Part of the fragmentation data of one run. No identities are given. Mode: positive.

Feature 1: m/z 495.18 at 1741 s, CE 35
peak,Product m/z,I(rel)
1,227.18,100
2,229.20,516
3,231.19,570
4,245.11,568
5,247.12,376
6,271.11,251
7,287.08,1407
8,289.08,10000
9,391.20,118
10,409.31,601
11,433.34,271
12,451.18,7539
13,477.19,236

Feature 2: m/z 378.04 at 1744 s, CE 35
peak,Product m/z,I(rel)
1,309.99,10000

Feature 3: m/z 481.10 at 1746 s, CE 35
peak,Product m/z,I(rel)
1,319.09,10000
2,361.10,120
3,396.98,101
4,419.19,109
5,463.07,392

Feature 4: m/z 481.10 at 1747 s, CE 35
peak,Product m/z,I(rel)
1,289.10,230
2,319.09,10000
3,329.13,120
4,397.05,113
5,437.19,129
6,445.06,122
7,463.13,437

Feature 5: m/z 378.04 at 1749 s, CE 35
peak,Product m/z,I(rel)
1,309.96,10000

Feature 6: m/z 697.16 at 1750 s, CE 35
peak,Product m/z,I(rel)
1,287.11,10000
2,329.14,475
3,431.15,328
4,449.09,3533
5,517.08,183
6,535.03,1120
7,679.00,298

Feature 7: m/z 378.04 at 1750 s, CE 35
peak,Product m/z,I(rel)
1,309.96,10000

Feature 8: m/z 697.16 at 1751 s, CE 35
peak,Product m/z,I(rel)
1,287.12,10000
2,329.12,412
3,431.09,245
4,449.10,3362
5,517.12,147
6,534.96,1068
7,679.01,278

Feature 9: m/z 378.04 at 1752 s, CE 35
peak,Product m/z,I(rel)
1,309.98,10000

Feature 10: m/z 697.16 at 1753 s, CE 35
peak,Product m/z,I(rel)
1,287.09,10000
2,329.11,435
3,431.17,304
4,449.14,3389
5,517.16,131
6,534.95,1154
7,679.08,237

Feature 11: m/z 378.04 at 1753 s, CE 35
peak,Product m/z,I(rel)
1,310.00,10000

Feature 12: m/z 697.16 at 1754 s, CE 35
peak,Product m/z,I(rel)
1,287.10,10000
2,329.12,385
3,431.15,347
4,449.10,3521
5,517.19,177
6,534.99,1074
7,679.15,215

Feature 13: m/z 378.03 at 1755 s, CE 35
peak,Product m/z,I(rel)
1,309.96,10000

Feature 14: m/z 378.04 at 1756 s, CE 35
peak,Product m/z,I(rel)
1,309.96,10000

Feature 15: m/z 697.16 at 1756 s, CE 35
peak,Product m/z,I(rel)
1,287.13,10000
2,329.15,567
3,431.17,454
4,449.19,3718
5,517.02,199
6,534.90,1146
7,661.08,157
8,678.44,209
9,679.18,411

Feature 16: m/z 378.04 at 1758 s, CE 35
peak,Product m/z,I(rel)
1,309.97,10000

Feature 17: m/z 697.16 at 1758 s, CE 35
peak,Product m/z,I(rel)
1,231.01,127
2,287.12,10000
3,311.22,223
4,329.16,1032
5,395.17,116
6,427.12,147
7,431.08,541
8,449.09,3645
9,491.14,238
10,511.27,116
11,516.42,182
12,517.16,424
13,534.35,262
14,535.04,1403
15,636.75,112
16,652.99,317
17,661.08,292
18,665.35,141
19,678.41,215
20,679.24,1190
21,680.29,108

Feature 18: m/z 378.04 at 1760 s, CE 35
peak,Product m/z,I(rel)
1,309.99,10000

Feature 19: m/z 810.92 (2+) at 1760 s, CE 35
peak,Product m/z,I(rel)
1,308.19,390
2,666.08,2220
3,679.79,4719
4,680.46,3879
5,722.63,2090
6,723.44,287
7,727.74,732
8,736.35,10000
9,737.00,7275
10,780.34,289
11,788.14,2832
12,789.03,377
13,792.80,344
14,793.59,1195
15,994.49,622
16,995.56,296
17,1065.45,1388
18,1066.49,640
19,1164.49,2786
20,1165.55,1570
21,1221.58,1163
22,1222.64,693

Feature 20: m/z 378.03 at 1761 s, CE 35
peak,Product m/z,I(rel)
1,309.95,10000

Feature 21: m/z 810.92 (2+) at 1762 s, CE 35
peak,Product m/z,I(rel)
1,308.22,275
2,666.07,1548
3,671.35,239
4,680.07,5688
5,680.93,311
6,722.73,1624
7,727.70,476
8,736.57,10000
9,737.44,624
10,787.88,1113
11,788.52,992
12,792.79,293
13,793.58,673
14,801.70,352
15,994.47,390
16,1065.45,690
17,1066.50,357
18,1164.56,1830
19,1165.56,850
20,1166.56,176
21,1221.51,740
22,1222.56,452

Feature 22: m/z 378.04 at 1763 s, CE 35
peak,Product m/z,I(rel)
1,310.00,10000

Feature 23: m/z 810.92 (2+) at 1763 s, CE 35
peak,Product m/z,I(rel)
1,308.20,358
2,666.05,2192
3,680.07,8369
4,681.04,770
5,722.64,2053
6,727.45,303
7,728.07,542
8,736.38,10000
9,736.99,6489
10,788.11,2803
11,792.78,509
12,793.63,1362
13,801.68,660
14,994.42,545
15,995.61,316
16,1065.47,1232
17,1066.51,509
18,1164.54,2622
19,1165.55,1479
20,1166.56,310
21,1221.57,1090
22,1222.56,685

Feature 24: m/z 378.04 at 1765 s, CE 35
peak,Product m/z,I(rel)
1,309.98,10000

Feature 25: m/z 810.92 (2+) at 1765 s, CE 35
peak,Product m/z,I(rel)
1,308.17,373
2,666.09,2249
3,680.05,8306
4,681.01,953
5,722.38,1226
6,723.04,1213
7,727.68,759
8,728.42,330
9,736.37,10000
10,737.01,7354
11,787.89,1698
12,788.54,1439
13,792.81,482
14,793.57,1200
15,801.73,474
16,994.52,685
17,1065.48,1221
18,1066.54,645
19,1164.53,2981
20,1165.56,1649
21,1221.55,1168
22,1222.58,722

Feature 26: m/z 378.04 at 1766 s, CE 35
peak,Product m/z,I(rel)
1,309.95,10000

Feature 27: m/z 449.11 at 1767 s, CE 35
peak,Product m/z,I(rel)
1,287.09,10000
2,317.36,149
3,387.14,103
4,405.01,119
5,431.21,415
6,439.96,100

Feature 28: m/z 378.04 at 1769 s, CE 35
peak,Product m/z,I(rel)
1,309.96,10000

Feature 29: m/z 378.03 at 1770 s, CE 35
peak,Product m/z,I(rel)
1,309.97,10000

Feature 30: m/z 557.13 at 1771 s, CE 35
peak,Product m/z,I(rel)
1,467.10,270
2,479.11,521
3,497.23,756
4,503.11,278
5,521.20,1276
6,539.12,10000

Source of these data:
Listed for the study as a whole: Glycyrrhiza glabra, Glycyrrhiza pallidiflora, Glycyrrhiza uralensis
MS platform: LTQ-FT (Thermo Fisher Scientific)
Sample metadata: tissue: leaf; isolate: KDRI2022_SE34_GP0001; organism: Glycyrrhiza pallidiflora
Project: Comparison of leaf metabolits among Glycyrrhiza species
